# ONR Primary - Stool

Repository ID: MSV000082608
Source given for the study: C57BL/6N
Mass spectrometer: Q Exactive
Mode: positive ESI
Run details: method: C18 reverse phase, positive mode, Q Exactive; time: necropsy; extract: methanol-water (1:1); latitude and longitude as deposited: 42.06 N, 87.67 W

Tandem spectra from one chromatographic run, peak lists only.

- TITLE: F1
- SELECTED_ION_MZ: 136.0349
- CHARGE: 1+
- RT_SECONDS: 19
m/z;height
122.0192;999
113.0188;400
136.0352;274
84.9598;265
99.0032;181
97.0077;126
104.9636;99
72.9377;89
90.9480;86
76.9333;34
117.9598;32
91.0543;32
111.0238;27
70.9422;26
94.9436;24
121.9660;22
75.9359;22
108.9586;20

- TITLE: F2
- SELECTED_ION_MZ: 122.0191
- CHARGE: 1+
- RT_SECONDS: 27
m/z;height
122.0192;999
97.0076;294
84.9598;224
99.0031;54
78.9971;48
100.0242;47
102.9703;38
104.0083;21
56.9652;19
93.0448;18
116.9660;16
62.9294;16
71.9522;14
118.0354;12
60.9869;11
79.0182;9
107.0727;9
94.0657;9

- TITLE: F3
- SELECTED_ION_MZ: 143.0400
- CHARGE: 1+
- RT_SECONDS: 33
m/z;height
120.0236;999
84.9598;905
97.0076;266
102.9702;166
102.0131;77
120.9806;61
78.9972;55
60.9870;31
60.9583;27
118.9677;23
83.9300;20

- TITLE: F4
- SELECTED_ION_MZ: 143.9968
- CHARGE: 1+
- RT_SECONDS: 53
m/z;height
84.9598;999
122.0192;377
120.0236;300
102.9702;178
97.0076;126
120.9809;59
121.9660;35
78.9973;30
102.0130;23
56.9653;21

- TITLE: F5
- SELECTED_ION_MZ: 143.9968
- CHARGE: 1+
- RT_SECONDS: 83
m/z;height
84.9598;999
122.0192;426
120.0236;356
102.9702;203
97.0076;130
120.9809;72
78.9972;30
121.9661;27
56.9652;21

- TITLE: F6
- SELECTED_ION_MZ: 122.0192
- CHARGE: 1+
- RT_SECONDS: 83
m/z;height
122.0192;999
97.0076;296
84.9599;279
79.0180;68
100.0245;29
102.9703;27
99.0032;25
78.9972;23
56.9652;23
104.0086;21
60.9869;18
88.0230;17
107.0726;17
116.9657;16
120.0237;15
62.9295;14

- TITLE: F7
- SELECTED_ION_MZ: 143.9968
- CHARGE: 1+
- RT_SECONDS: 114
m/z;height
84.9598;999
122.0192;509
120.0236;398
102.9702;183
97.0076;162
120.9809;75
78.9972;41
102.0133;34
121.9663;31
71.9521;22

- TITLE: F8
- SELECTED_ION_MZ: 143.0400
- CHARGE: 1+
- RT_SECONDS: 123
m/z;height
120.0236;999
84.9598;717
97.0076;287
102.9703;146
102.0131;81
78.9972;60
120.9809;49
60.9581;36
79.0181;27
88.0232;24

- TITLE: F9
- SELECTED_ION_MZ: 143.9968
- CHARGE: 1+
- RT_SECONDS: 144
m/z;height
84.9598;999
122.0192;779
120.0236;587
97.0076;260
102.9703;166
121.9663;67
120.9806;59
78.9973;54
102.0132;47
60.9581;30
121.0264;27
56.9653;23

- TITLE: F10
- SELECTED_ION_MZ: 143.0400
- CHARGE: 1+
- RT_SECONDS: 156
m/z;height
120.0236;999
84.9598;442
97.0076;247
102.9702;87
78.9971;61
102.0130;56
60.9581;53
79.0179;40
120.9809;27
60.9868;25

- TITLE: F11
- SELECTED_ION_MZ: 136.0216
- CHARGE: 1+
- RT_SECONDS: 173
m/z;height
136.0216;999
109.0763;48
117.9598;33
110.0858;24
109.8441;22
54.0729;22
97.0395;20

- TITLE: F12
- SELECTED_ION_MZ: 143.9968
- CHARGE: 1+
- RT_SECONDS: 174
m/z;height
122.0192;999
84.9598;972
120.0236;749
97.0076;341
102.9702;198
79.0180;141
121.9662;103
88.0231;65
78.9973;63
120.9811;56
60.9582;45
102.0130;45
121.0273;35
56.9653;33

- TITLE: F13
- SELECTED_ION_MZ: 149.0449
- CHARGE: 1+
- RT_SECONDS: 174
m/z;height
130.0287;999
130.9663;642
125.9608;627
149.0445;619
107.9504;608
89.9400;534
121.0283;317
122.0191;309
71.9295;230
97.0076;194
99.0034;176
145.9710;150
88.9527;134

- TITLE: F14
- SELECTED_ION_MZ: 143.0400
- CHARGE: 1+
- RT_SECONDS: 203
m/z;height
120.0236;999
84.9598;392
97.0076;288
79.0180;230
60.9581;105
88.0231;84
102.9701;73
102.0128;69
78.9971;61
70.0128;42
60.9871;34
56.9654;31
120.9810;22
143.0400;21

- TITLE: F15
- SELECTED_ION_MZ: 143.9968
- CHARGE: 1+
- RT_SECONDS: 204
m/z;height
122.0192;999
84.9598;683
120.0236;649
79.0180;425
97.0076;289
88.0232;238
121.9661;136
102.9702;122
70.0130;72
60.9581;70
56.9652;65
78.9973;54
102.0129;39
120.9806;34
60.9870;25

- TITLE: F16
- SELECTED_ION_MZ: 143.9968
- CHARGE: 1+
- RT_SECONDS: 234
m/z;height
122.0192;999
84.9598;529
120.0236;514
79.0180;309
97.0076;227
121.9661;160
88.0232;125
102.9702;109
70.0128;62
60.9581;61
78.9970;52
102.0128;46
56.9652;44
120.9807;35
62.9294;33
60.9869;31
121.0268;26

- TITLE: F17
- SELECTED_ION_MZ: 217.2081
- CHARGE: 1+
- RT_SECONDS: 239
m/z;height
217.2082;999
153.9360;25
194.9430;24
66.0999;21
51.9978;18

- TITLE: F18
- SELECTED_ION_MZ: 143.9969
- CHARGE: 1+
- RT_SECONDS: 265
m/z;height
122.0192;999
84.9598;487
79.0181;428
120.0236;415
121.9661;254
97.0076;239
88.0232;195
60.9581;105
102.9702;82
70.0128;69
62.9294;51
56.9652;51
78.9972;41
102.0132;34

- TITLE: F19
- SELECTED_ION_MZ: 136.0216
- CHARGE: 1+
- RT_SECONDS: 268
m/z;height
136.0216;999
109.0759;139
95.0603;29
53.9979;22

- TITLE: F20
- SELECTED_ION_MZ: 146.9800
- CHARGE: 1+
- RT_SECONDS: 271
m/z;height
123.9645;999
124.0149;651
64.9276;193
122.0187;160
123.0226;152
64.9550;150
142.0257;73
97.0075;65
130.0287;64
102.9891;56
146.9803;47
93.9841;44

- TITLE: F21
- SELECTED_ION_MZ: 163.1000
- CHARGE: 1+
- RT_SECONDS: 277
m/z;height
100.0244;999
163.0978;675
139.9823;428
140.0297;279
118.0348;259
116.9659;254
82.0139;196
80.9452;63
121.9577;41
140.9721;39
98.9551;34
141.0510;29
78.8837;29
66.0942;24

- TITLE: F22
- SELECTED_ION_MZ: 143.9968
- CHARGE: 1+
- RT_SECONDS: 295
m/z;height
122.0192;999
121.9661;629
79.0181;600
84.9598;445
120.0236;382
88.0232;278
97.0075;203
60.9581;109
62.9295;108
70.0129;74
102.9704;64
56.9652;59
103.9554;57
78.9970;36

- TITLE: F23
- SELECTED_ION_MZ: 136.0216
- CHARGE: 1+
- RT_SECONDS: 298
m/z;height
136.0215;999
109.0757;177
96.0683;31

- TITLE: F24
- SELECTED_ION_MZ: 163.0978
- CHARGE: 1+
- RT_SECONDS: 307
m/z;height
163.0978;999
100.0243;950
139.9822;398
118.0350;364
140.0297;258
116.9660;148
140.9720;137
113.9634;136
82.0139;73
122.0712;54
123.0403;50
80.9452;45
121.9569;43
136.0871;40
131.9741;37
122.0185;36
107.0854;36
146.0702;36

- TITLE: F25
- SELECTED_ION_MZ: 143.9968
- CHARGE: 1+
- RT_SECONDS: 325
m/z;height
121.9661;999
122.0192;889
79.0180;818
88.0232;428
84.9597;386
120.0236;217
62.9294;191
97.0076;158
70.0128;130
56.9652;100
60.9580;98
102.9703;78
103.9556;78
120.9649;34
78.9971;31

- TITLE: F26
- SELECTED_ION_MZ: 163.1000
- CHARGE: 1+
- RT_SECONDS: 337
m/z;height
163.0978;999
100.0242;833
118.0349;359
113.9637;268
139.9822;236
140.0299;158
140.9724;148
82.0137;129
72.9374;74
131.9743;68
116.9662;67
122.0713;58
105.0335;43
121.9579;38
123.0788;37
136.0875;35
88.9277;31

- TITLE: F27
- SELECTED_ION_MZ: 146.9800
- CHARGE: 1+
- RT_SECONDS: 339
m/z;height
123.9643;999
124.0149;189
64.9276;175
105.9538;124
146.9805;45
122.0190;24

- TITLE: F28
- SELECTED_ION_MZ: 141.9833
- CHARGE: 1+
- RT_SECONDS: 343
m/z;height
79.0180;999
118.9674;642
88.0232;496
120.0236;245
70.0129;235
60.9581;225
59.9307;136
72.9375;135
58.9611;124
56.9652;118
113.9638;105
75.1001;75
97.0075;75
90.9479;59
56.9427;37
131.9748;26
100.0245;23
60.0446;20

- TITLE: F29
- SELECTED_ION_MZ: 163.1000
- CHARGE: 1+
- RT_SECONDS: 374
m/z;height
163.0977;999
100.0243;643
118.0348;264
113.9636;236
82.0142;128
139.9821;110
122.0720;102
105.0334;102
140.0300;97
72.9376;97
131.9747;88
140.9726;47
116.9667;36
123.0800;29
90.9476;29
136.0870;26
142.1707;23
62.0197;20

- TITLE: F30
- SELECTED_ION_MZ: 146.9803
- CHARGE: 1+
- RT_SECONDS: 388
m/z;height
123.9644;999
64.9276;204
124.0149;183
105.9538;101
64.9550;22
146.9804;22

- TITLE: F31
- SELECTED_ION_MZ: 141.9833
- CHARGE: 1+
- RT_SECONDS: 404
m/z;height
79.0180;999
88.0232;467
118.9673;464
70.0128;182
60.9581;123
56.9653;113
58.9611;74
59.9306;73
72.9374;73
75.1000;67
113.9636;66
90.9477;51
120.0234;51
60.0449;31
131.9742;28
56.9427;21

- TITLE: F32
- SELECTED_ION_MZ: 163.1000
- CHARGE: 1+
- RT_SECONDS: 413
m/z;height
163.0976;999
100.0243;486
113.9636;305
105.0337;160
118.0350;153
131.9745;139
72.9373;106
122.0710;78
82.0140;47
123.0790;42
136.0871;39
140.9722;31
121.9572;30
90.9476;29
135.0905;25
121.0754;23
123.0908;23
145.0648;23
139.9814;20
107.0851;20
72.9336;17
98.1110;17

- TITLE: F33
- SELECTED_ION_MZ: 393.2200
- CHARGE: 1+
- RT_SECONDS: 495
m/z;height
329.1770;999
347.1882;440
309.1522;270
311.1671;199
307.1351;118
327.1631;92
230.9791;55
154.1345;50
66.0708;46
58.0769;44
56.9713;42

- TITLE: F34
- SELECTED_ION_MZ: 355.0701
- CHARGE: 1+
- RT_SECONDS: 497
m/z;height
91.0573;999
285.0092;496
73.0471;369
355.0703;366
95.0159;291
93.0369;159
131.0887;155
79.0213;140
117.0731;128
268.9779;112
61.0108;112
75.0262;95
303.0187;71
313.2902;42
77.0055;42
331.3033;42
286.0096;30
218.8684;29
103.0753;26
145.1039;24
94.0360;23
314.2934;22
81.0003;21
135.0828;20
71.0858;20
92.0569;20

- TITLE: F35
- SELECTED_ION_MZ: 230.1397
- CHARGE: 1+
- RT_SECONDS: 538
m/z;height
230.1423;999
148.0869;322
58.0656;58
72.9982;42

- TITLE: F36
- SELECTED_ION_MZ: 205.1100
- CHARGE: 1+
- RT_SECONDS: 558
m/z;height
113.9637;999
131.9742;395
72.9374;102
154.9903;89
205.1087;49
90.9477;36
163.0979;26

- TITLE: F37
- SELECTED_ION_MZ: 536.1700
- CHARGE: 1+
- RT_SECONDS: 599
m/z;height
299.0612;999
167.0555;447
91.0574;244
149.0447;194
281.0510;110
344.9759;107
300.0625;101
73.0471;99
239.0956;88
415.0369;85
359.0275;82
283.0310;80
225.0428;52
223.0642;26

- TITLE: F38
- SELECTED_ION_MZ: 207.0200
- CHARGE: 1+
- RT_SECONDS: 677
m/z;height
115.9641;999
133.9746;319
184.0017;108
165.9909;55
116.9721;41
156.9908;40
165.1140;33

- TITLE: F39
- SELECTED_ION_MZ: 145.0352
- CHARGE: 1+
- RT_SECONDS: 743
m/z;height
122.0192;999
84.9597;282
121.9661;225
97.0076;90
102.9702;67
62.9294;46
104.0086;25
78.9972;23
145.0355;22
